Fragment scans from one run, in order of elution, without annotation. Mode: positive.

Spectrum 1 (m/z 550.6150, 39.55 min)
s (>20%)	482.2681; 481.2643; 447.3525; 313.1816; 295.1487; 268.3031; 210.0493; 209.0505; 200.9626; 167.0590

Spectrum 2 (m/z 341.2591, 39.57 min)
s (>20%)	296.2952; 161.0968

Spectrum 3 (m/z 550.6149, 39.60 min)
s (>20%)	527.4011; 482.2598; 329.2213; 313.1805; 298.3468; 286.1890; 226.9463; 209.0462; 207.0886; 158.9737

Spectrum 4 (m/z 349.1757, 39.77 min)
s (>20%)	274.2305; 234.0341; 233.1163; 213.1469

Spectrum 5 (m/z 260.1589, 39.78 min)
s (>20%)	188.0708; 175.0636
m (5-20%)	200.1149; 176.0652; 158.0599; 147.0689; 146.0599; 134.0637; 133.0526; 132.0591

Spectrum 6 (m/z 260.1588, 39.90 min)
s (>20%)	188.0698; 175.0627
m (5-20%)	189.0814; 176.0663; 146.0591
w (<5%)	218.0977; 204.0968; 186.0556; 162.0462; 147.0678

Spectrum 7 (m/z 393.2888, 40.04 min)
s (>20%)	393.2921; 391.1929; 391.0516; 340.3607; 207.0568; 184.0699; 149.0233; 105.1428

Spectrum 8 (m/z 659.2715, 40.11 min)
s (>20%)	657.5897; 656.6545; 655.5187; 449.3728; 391.1687; 390.2460; 253.9700; 226.9538; 185.8909

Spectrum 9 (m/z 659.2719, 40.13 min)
s (>20%)	525.2727; 383.3438; 360.1183; 320.2630; 245.1157; 226.9534; 165.0907

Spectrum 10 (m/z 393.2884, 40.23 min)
s (>20%)	391.3114; 391.1944; 350.2105; 327.2285; 211.1308; 207.1053; 193.1194; 149.0251; 147.1166

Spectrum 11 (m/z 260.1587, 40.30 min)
s (>20%)	175.0632
m (5-20%)	189.0762; 188.0708; 186.0566; 176.0690; 171.0762; 160.0733; 147.0685; 146.0612
w (<5%)	130.0488

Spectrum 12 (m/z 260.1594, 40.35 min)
s (>20%)	175.0636
m (5-20%)	189.0809; 188.0705; 177.0683; 176.0683; 158.0650; 147.0693; 146.0602; 134.0569; 133.0498

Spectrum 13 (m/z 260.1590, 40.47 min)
s (>20%)	175.0629
m (5-20%)	202.0816; 190.0840; 189.0778; 188.0714; 176.0688; 174.0565; 147.0691; 130.0624; 93.0733

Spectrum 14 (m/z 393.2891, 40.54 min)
s (>20%)	393.2882; 391.2348; 391.1986; 379.2170; 355.2652; 121.0350

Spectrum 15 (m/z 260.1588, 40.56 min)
s (>20%)	188.0692; 175.0640; 147.0702
m (5-20%)	198.0897; 189.0796; 177.0766; 176.0679; 174.9951; 171.0146; 146.0621

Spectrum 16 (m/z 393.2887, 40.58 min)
s (>20%)	391.1957; 349.1814; 281.1836; 149.0259

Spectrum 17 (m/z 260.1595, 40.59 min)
s (>20%)	175.0638
m (5-20%)	200.1122; 188.0721; 176.0657; 147.0684; 146.0598
w (<5%)	258.1544; 162.0538; 159.0539; 133.0516

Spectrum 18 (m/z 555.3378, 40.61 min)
s (>20%)	410.2988; 409.2919; 385.2205; 357.1885; 239.1637; 211.1322; 187.0536
m (5-20%)	553.3439; 170.0479; 169.0467

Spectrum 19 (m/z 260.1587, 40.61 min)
s (>20%)	176.0673; 175.0641
m (5-20%)	189.0748; 188.0736; 177.0705; 174.0539; 148.0697; 147.0694; 146.0620; 144.0826

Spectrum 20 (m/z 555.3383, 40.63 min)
s (>20%)	410.2982; 409.2936; 385.2189; 358.1903; 357.1883; 239.1624; 211.1324; 187.0598; 169.0472
m (5-20%)	219.0948

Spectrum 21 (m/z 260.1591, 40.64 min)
s (>20%)	188.0715; 175.0632; 146.0605
m (5-20%)	203.0873; 190.0903; 189.0801; 176.0688; 147.0684; 133.0592; 130.0658

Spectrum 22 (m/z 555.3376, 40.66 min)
s (>20%)	410.2939; 409.2925; 357.1881; 211.1305
m (5-20%)	385.2191; 359.1961; 358.1926; 288.2016; 239.1640; 169.0473

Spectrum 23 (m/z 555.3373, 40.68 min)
s (>20%)	409.2917; 385.2217; 358.1931; 357.1885; 239.1611; 211.1301; 187.0621
m (5-20%)	410.2992; 313.1790; 212.1342

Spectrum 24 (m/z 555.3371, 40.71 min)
s (>20%)	409.2930; 385.2241; 358.1900; 357.1897; 211.1309; 169.0475
m (5-20%)	410.3001; 239.1642; 212.1262; 188.0634

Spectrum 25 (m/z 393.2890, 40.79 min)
s (>20%)	391.2508; 391.1886; 327.2327; 268.2573; 184.0791; 149.0225

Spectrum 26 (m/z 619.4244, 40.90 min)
s (>20%)	617.5654; 617.4311; 617.1263; 616.5704; 481.2617; 346.2032; 345.2364; 259.1227; 226.9569; 129.9944

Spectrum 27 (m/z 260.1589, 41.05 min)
s (>20%)	188.0724; 175.0635; 147.0680
m (5-20%)	204.1044; 186.0545; 176.0685; 160.0771; 157.0589; 146.0594; 104.0511

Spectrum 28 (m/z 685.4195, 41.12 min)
s (>20%)	630.5443; 571.4861; 427.2190; 409.3149; 344.2188; 319.2276; 313.2096; 239.0915; 226.9547; 158.9678

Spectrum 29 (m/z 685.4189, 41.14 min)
s (>20%)	618.5078; 617.5810; 617.4772; 615.4876; 511.3800; 294.9327; 258.9083; 226.9563; 158.9558; 147.1165

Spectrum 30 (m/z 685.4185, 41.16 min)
s (>20%)	682.8620; 619.5253; 618.5088; 487.4202; 431.2867; 378.8996; 256.1360; 204.9167; 175.1341; 117.0921

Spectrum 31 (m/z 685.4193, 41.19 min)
s (>20%)	376.0908; 325.2465; 226.9588

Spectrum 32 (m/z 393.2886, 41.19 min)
s (>20%)	393.2940; 391.2401; 225.1143; 140.0175; 123.1169

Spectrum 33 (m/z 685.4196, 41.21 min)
s (>20%)	511.3743; 481.2765; 343.1761; 269.2543; 265.9615; 255.2293; 226.9523; 210.9979; 184.0760; 133.0890

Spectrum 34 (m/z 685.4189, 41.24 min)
s (>20%)	683.4321; 682.5242; 619.3960; 617.5113; 359.0209; 332.9908; 318.1881; 300.9872; 242.9258; 226.9523

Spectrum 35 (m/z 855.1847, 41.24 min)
s (>20%)	790.5306; 445.1165; 430.9117; 373.1001; 371.1040; 357.0705; 355.0713; 300.0600; 223.0677; 184.0773

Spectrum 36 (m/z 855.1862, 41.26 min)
s (>20%)	853.1880; 430.9185; 373.0953; 372.1079; 362.9295; 357.0728; 355.0738; 226.9532; 223.0621; 184.0746

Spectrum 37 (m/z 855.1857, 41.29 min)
s (>20%)	431.0862; 430.9131; 373.1096; 372.1034; 371.1049; 357.0714; 356.0751; 355.0746; 226.9576; 184.0748

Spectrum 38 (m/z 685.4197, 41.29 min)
s (>20%)	683.4424; 617.5082; 397.2934; 350.8031; 346.2410; 344.0209; 339.2029; 315.2905; 182.1848; 108.0829

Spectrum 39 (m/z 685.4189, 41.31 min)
s (>20%)	683.4390; 620.5493; 618.5052; 511.3687; 414.9102; 317.2505; 302.2095; 185.1513; 158.9658; 131.0689

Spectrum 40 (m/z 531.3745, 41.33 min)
s (>20%)	529.3737; 351.1712; 329.2431; 298.1548; 278.2087; 254.2550; 226.9556; 209.0495; 161.0963; 123.9454

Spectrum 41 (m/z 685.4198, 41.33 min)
s (>20%)	682.1852; 667.5876; 617.5217; 615.3988; 475.3133; 343.2240; 234.0001; 226.9520; 158.9674; 108.0847

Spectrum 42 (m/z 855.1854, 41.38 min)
s (>20%)	430.9164; 430.0817; 373.0943; 371.1013; 356.0707; 355.0695; 283.0511; 242.9209; 226.9509; 184.0728

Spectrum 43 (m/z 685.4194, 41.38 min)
s (>20%)	683.4555; 681.5364; 619.5375; 619.4979; 619.4389; 617.5298; 615.5044; 513.4052; 342.7186; 177.1176

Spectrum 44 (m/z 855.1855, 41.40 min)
s (>20%)	790.5344; 431.0839; 430.0876; 429.0926; 373.1083; 372.1068; 371.0961; 357.0663; 356.0720; 355.0704

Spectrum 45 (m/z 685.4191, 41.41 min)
s (>20%)	619.5142; 617.5339; 616.4988; 445.2802; 421.2891; 223.0623; 153.0550; 137.0125; 109.0979

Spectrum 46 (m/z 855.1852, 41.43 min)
s (>20%)	446.1256; 431.0876; 375.0939; 371.1035; 356.0724; 355.0734; 300.0651; 297.0901; 223.0657; 184.0736

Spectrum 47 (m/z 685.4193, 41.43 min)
s (>20%)	683.4283; 682.5864; 503.3517; 452.2651; 137.0663; 129.9879

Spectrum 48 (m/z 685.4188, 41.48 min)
s (>20%)	683.5420; 682.5079; 552.3423; 443.2398; 438.7885; 373.3232; 341.1646; 338.0389; 226.9592; 175.0365

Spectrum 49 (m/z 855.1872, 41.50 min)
s (>20%)	430.0845; 429.0888; 373.1018; 372.1009; 371.0965; 357.0689; 356.0682; 355.0720; 185.0764; 184.0749

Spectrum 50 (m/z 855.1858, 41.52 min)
s (>20%)	852.6825; 445.1187; 431.0929; 373.0997; 372.1111; 371.1033; 357.0655; 356.0736; 355.0697; 184.0720

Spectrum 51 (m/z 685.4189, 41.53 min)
s (>20%)	683.5378; 683.4435; 617.5090; 571.4057; 568.4531; 378.2639; 328.2504; 256.1225; 193.0805; 187.0689

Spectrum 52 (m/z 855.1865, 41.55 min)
s (>20%)	446.1207; 372.1020; 371.1050; 361.0330; 356.0736; 355.0712; 299.0577; 242.9308; 224.0689; 184.0719

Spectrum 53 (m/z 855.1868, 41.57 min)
s (>20%)	790.5347; 447.1150; 430.0871; 373.1004; 357.0648; 356.0733; 355.0726; 300.0571; 226.9497; 184.0762

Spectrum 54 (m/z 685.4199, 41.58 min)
s (>20%)	620.4944; 548.4323; 547.3758; 546.2924; 227.9532; 226.9533; 173.0034; 158.9632; 129.9898; 106.9486

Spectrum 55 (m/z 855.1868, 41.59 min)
s (>20%)	446.1215; 373.0980; 372.0982; 371.1011; 357.0679; 356.0688; 355.0704; 299.0635; 282.0575; 184.0710

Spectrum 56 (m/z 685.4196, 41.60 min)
s (>20%)	683.4705; 683.4191; 683.3325; 363.9311; 325.2169; 246.1436; 226.9505; 216.9162; 157.1183; 157.0211

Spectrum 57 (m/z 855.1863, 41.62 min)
s (>20%)	431.0898; 374.0976; 372.1028; 371.0980; 357.0627; 356.0708; 355.0726; 226.9502; 223.0605; 184.0742

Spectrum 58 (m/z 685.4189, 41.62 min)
s (>20%)	683.5565; 682.5637; 362.9268; 349.1914; 282.0623; 265.9642; 251.1635; 226.9525; 212.9895; 184.1298

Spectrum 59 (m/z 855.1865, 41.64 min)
s (>20%)	446.1254; 372.1050; 371.1000; 362.9306; 359.0242; 357.0693; 356.0683; 355.0719; 299.0742; 225.0590

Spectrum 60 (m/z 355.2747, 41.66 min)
s (>20%)	296.2903; 213.0978; 99.0599

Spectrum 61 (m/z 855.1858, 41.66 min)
s (>20%)	446.1188; 430.0884; 372.1075; 371.1022; 362.9291; 360.0336; 358.0642; 357.0707; 355.0719; 226.9494

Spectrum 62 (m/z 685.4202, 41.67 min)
s (>20%)	683.6270; 683.4288; 617.5239; 438.2609; 429.2992; 342.7281; 279.2454; 272.1768; 226.9551; 177.1108

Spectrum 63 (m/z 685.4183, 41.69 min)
s (>20%)	682.5554; 447.2982; 421.2458; 312.2618; 242.9203; 226.9476; 185.1546; 165.0962; 158.9673; 98.9827

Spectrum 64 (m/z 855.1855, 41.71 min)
s (>20%)	446.1144; 445.1161; 373.0999; 371.1016; 357.0743; 356.0639; 355.0677; 242.9231; 224.0663; 184.0769

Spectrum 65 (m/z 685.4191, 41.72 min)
s (>20%)	617.5477; 615.5033; 482.2582; 359.1761; 319.2359; 226.9522; 151.0645

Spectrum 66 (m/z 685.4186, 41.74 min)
s (>20%)	683.4471; 619.5295; 511.3679; 447.3026; 437.2625; 283.0194; 268.9747; 189.0877; 106.9490

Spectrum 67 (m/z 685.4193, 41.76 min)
s (>20%)	682.5596; 619.5153; 571.4925; 512.3855; 395.3098; 312.0854

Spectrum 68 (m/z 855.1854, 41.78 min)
s (>20%)	445.1187; 372.1074; 371.0967; 357.0663; 356.0703; 355.0706; 298.0840; 226.9489; 223.0670; 184.0767

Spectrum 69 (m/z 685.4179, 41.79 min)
s (>20%)	683.6067; 683.4349; 681.5521; 619.5173; 596.4671; 427.2155; 409.7702; 320.9570; 233.1704; 192.9950

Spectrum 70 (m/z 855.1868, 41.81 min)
s (>20%)	373.0981; 372.0981; 371.0999; 358.0594; 356.0681; 355.0724; 301.0580; 226.9511; 225.0648; 184.0762

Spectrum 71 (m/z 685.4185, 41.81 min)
s (>20%)	651.5287; 617.5097; 557.3026; 511.3685; 429.2859; 345.2183; 265.9629; 226.9516; 223.0568; 197.0773

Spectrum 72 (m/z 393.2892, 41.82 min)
s (>20%)	393.2888; 391.2009; 251.0475; 223.0895; 184.0709

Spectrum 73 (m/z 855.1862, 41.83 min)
s (>20%)	446.1178; 373.0980; 372.1069; 371.0988; 358.0662; 357.0638; 356.0826; 355.0713; 297.0823; 184.0721

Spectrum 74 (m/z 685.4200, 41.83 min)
s (>20%)	683.6135; 683.3652; 620.5301; 617.4989; 511.3772; 457.0897; 452.7892; 235.1667; 175.1286; 135.0045

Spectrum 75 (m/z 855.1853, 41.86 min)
s (>20%)	432.0858; 431.0917; 362.9298; 356.0691; 355.0750; 299.0715; 297.0877; 226.9506; 223.0661; 184.0731

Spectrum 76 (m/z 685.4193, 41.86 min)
s (>20%)	682.5487; 618.5142; 617.5018; 510.3087; 493.3959; 343.9917; 334.9539; 253.1410; 176.9970; 175.1316

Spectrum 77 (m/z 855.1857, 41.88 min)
s (>20%)	445.1349; 430.9106; 374.0896; 373.0933; 371.1047; 362.9284; 357.0709; 356.0711; 355.0709; 184.0737

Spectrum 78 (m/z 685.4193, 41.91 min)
s (>20%)	617.5116; 491.2146; 483.2704; 406.3438; 362.9041; 321.1457; 301.2802; 298.2473; 285.1833; 271.1498

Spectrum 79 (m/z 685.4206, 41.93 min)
s (>20%)	683.4454; 619.5363; 615.4835; 511.3759; 309.2466; 226.9559; 151.0765; 135.0075; 117.0963; 108.0848

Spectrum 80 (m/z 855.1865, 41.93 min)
s (>20%)	446.1226; 433.0843; 430.0959; 429.0798; 371.1014; 357.0677; 356.0761; 355.0677; 226.9532; 184.0742

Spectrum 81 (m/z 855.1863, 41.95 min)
s (>20%)	430.9117; 373.0962; 372.1019; 371.1039; 360.0324; 357.0717; 282.0432; 226.9524; 208.0110; 184.0750

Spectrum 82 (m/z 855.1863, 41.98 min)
s (>20%)	776.6022; 373.0980; 372.1046; 371.1021; 359.0335; 358.0763; 283.0523; 282.0562; 242.9199; 184.0690

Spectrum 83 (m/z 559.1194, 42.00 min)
s (>20%)	557.4230; 467.3052; 357.1428; 353.2703; 292.2578; 284.0258; 223.0532; 158.9628; 127.1153; 123.1165

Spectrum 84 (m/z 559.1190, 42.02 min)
s (>20%)	357.0729; 300.0598; 288.1628; 283.9658; 226.9502; 226.0599

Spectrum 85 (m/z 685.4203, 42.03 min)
s (>20%)	619.5688; 618.5150; 615.3838; 481.2686; 303.2058; 291.2562; 240.9586; 158.9607; 129.9876; 116.0742

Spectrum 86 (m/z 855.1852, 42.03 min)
s (>20%)	853.1557; 446.9017; 430.9137; 372.0977; 371.1010; 362.9325; 357.0673; 355.0689; 228.0463; 184.0723

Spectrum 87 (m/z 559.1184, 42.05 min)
s (>20%)	425.3040; 358.0657; 357.1670; 353.2584; 287.1993; 285.9909; 285.1676; 281.0425; 229.9579; 226.9495

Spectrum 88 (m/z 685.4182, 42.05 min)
s (>20%)	619.5455; 618.5124; 617.5020; 512.3907; 431.3368; 380.3607; 372.2529; 226.9452; 135.0025

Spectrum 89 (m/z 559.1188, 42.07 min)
s (>20%)	557.4394; 358.1447; 357.0766; 224.0711; 158.9652

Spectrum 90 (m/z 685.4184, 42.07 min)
s (>20%)	683.6407; 683.4327; 615.4734; 511.3807; 350.2303; 317.2039; 315.1567; 226.9536; 158.9663; 152.9745

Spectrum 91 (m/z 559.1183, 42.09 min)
s (>20%)	471.3610; 357.0863; 353.2685; 299.0583; 298.0872; 226.9600; 225.0633; 216.9319; 167.1259; 158.9649

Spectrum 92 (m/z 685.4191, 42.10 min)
s (>20%)	683.5451; 619.5320; 618.5143; 617.5147; 546.4155; 329.2506; 226.9499

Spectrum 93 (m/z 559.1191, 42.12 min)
s (>20%)	535.9383; 376.0952; 362.0196; 358.1596; 302.0791; 299.0627; 226.0337; 221.0867; 137.0548; 123.0398

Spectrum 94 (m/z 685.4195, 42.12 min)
s (>20%)	683.4290; 618.1165; 617.5177; 371.2981; 353.2671; 344.9955; 291.3216; 262.1474; 226.9524; 133.9819

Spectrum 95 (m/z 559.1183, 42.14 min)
s (>20%)	557.4267; 405.2504; 358.0605; 353.2606; 283.0450; 270.2339; 196.9708; 184.9645; 169.1596; 97.0649

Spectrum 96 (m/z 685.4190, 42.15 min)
s (>20%)	682.5444; 619.5340; 481.2662; 465.2232; 416.2963; 391.2819; 379.2277; 265.9556; 226.9530; 200.9506

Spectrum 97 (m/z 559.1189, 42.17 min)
s (>20%)	486.0981; 357.1480; 356.0615; 337.0847; 305.2413; 283.2690; 250.1214; 227.9531; 162.9412; 120.9726

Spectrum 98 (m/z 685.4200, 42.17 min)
s (>20%)	682.5654; 401.9426; 353.2619; 290.2422; 270.9893; 270.1487; 226.9516; 209.0755; 167.0712; 158.9706

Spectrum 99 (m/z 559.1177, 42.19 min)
s (>20%)	514.9041; 488.3288; 357.0665; 304.1349; 301.0542; 300.0671; 284.1572; 269.1893; 226.0453; 224.0676

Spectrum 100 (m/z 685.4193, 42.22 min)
s (>20%)	681.5741; 597.4548; 511.3899; 345.1578; 333.9464; 271.2620; 253.2041; 239.2277; 125.0217; 105.0288

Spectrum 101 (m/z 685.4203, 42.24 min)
s (>20%)	682.5733; 682.5344; 617.5129; 552.0952; 389.2570; 362.9391; 346.2409; 226.9503; 205.1046; 186.1215

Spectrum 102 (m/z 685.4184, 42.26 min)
s (>20%)	683.6394; 683.5580; 682.5670; 682.5139; 681.5406; 618.4503; 425.2447; 226.9540; 210.0485; 158.9643

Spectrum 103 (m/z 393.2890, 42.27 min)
s (>20%)	391.1927; 354.3639; 349.1801; 333.1790; 319.2349; 298.2815; 264.2709; 221.1124; 165.1620; 149.0278

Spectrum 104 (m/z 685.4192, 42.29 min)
s (>20%)	549.3251; 527.3614; 404.9169; 357.2209; 349.0974; 317.1662; 299.0539; 249.1437; 226.9549; 117.0893

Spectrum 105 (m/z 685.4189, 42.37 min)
s (>20%)	619.5229; 618.5319; 617.5117; 595.5466; 479.3069; 243.1527; 226.9493; 197.0804; 184.0766; 158.9662

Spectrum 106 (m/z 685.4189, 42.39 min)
s (>20%)	683.6290; 618.5162; 366.1508; 363.0148; 288.1972; 269.2515; 243.1352; 226.9512; 121.0145; 90.9791

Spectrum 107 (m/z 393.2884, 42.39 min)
s (>20%)	391.1911; 375.2468; 281.1714; 184.0790; 173.0300; 171.0579

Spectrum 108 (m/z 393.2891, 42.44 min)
s (>20%)	391.1768; 333.2054; 193.0783; 184.0780; 149.0258

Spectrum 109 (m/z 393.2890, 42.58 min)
s (>20%)	393.2948; 281.1643; 172.1131; 167.0356; 149.0257; 121.0254

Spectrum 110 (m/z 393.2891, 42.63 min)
s (>20%)	391.1902; 265.2720; 189.0813; 184.0784; 138.0991; 120.9836

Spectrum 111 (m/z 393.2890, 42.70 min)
s (>20%)	391.1967; 282.1761; 281.1706; 149.0260; 136.0715

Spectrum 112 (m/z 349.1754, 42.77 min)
s (>20%)	347.1641; 209.1188; 177.0968

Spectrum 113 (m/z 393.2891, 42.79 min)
s (>20%)	391.1982; 217.1096; 209.0986; 149.0255; 123.0438

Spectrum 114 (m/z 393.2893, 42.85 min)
s (>20%)	281.1691; 262.2440; 258.9987

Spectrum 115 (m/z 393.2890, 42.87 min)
s (>20%)	391.2044; 266.1094; 251.0543; 149.0229

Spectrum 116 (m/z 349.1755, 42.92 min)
s (>20%)	349.1851
m (5-20%)	348.0185
w (<5%)	349.3358

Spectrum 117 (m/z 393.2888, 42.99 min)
s (>20%)	379.3166; 335.3020; 298.2712; 288.1154; 281.1692; 184.0737; 172.0814; 158.9606; 149.0236; 145.0424

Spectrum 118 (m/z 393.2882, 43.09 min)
s (>20%)	391.2509; 391.1878; 376.2098; 298.2715; 281.1716; 117.0295

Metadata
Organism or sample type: Pseudomonas aeruginosa
Mass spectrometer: maXis
Preparation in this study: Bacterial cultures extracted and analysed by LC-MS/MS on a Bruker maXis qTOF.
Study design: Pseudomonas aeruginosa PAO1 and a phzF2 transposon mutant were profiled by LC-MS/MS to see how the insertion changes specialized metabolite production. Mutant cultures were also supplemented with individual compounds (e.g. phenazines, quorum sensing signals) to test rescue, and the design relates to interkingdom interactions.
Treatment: phenazine-1-carboxamide
Strain: PAO1
Genotype: wild type
Data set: Paeruginosa PAO1 - PhzF2 metabolomics
